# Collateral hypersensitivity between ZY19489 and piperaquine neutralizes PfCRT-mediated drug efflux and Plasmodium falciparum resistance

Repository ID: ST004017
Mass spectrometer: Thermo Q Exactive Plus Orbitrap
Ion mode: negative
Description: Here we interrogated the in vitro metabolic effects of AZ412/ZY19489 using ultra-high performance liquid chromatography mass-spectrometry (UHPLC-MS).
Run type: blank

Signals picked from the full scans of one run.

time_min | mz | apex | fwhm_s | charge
7.85 | 133.032 | 8.6e4 | 108 | -
7.86 | 171.028 | 1.5e5 | 64 | -
7.86 | 157.012 | 5.8e4 | 70 | -
7.88 | 115.021 | 4.7e4 | 110 | -
7.88 | 225.114 | 4.5e4 | 7 | -
7.89 | 223.020 | 2.0e5 | 120 | 1
7.93 | 196.026 | 7.7e4 | 95 | -
7.98 | 128.036 | 8.1e4 | 124 | -
8.00 | 165.039 | 6.5e4 | 10 | -
8.03 | 225.114 | 4.9e4 | 15 | -
8.07 | 209.005 | 1.0e5 | 120 | -
8.08 | 185.043 | 1.2e5 | 73 | -
8.08 | 239.129 | 4.4e4 | 37 | -
8.12 | 158.083 | 7.5e4 | 124 | -
8.12 | 165.039 | 6.6e4 | 11 | -
8.12 | 175.098 | 5.6e4 | 111 | -
8.13 | 133.051 | 5.8e4 | 7 | -
8.15 | 117.056 | 1.2e5 | 124 | -
8.21 | 225.114 | 4.5e4 | 3 | -
8.23 | 165.038 | 6.8e4 | 2 | -
8.24 | 115.040 | 2.3e5 | 124 | -
8.27 | 165.039 | 6.4e4 | 12 | -
8.32 | 127.002 | 3.4e5 | 120 | -
8.39 | 127.997 | 4.4e4 | 112 | -
8.48 | 140.986 | 4.9e4 | 147 | -
8.53 | 149.047 | 4.6e4 | 69 | -
8.64 | 225.114 | 4.8e4 | 323 | -
8.67 | 119.035 | 1.1e5 | 54 | -
8.81 | 112.986 | 1.1e5 | 121 | -
8.81 | 165.039 | 7.1e4 | 26 | -
8.82 | 142.020 | 1.6e5 | 122 | -
8.91 | 165.038 | 6.1e4 | 4 | -
9.08 | 87.009 | 4.6e4 | 122 | -
9.09 | 104.021 | 1.0e5 | 112 | -
9.09 | 177.021 | 5.0e4 | 73 | -
9.09 | 205.072 | 4.6e4 | 92 | -
9.11 | 239.129 | 4.5e4 | 20 | -
9.14 | 121.031 | 7.1e4 | 141 | -
9.32 | 146.966 | 8.3e4 | 9 | -
9.32 | 143.992 | 7.0e4 | 9 | -
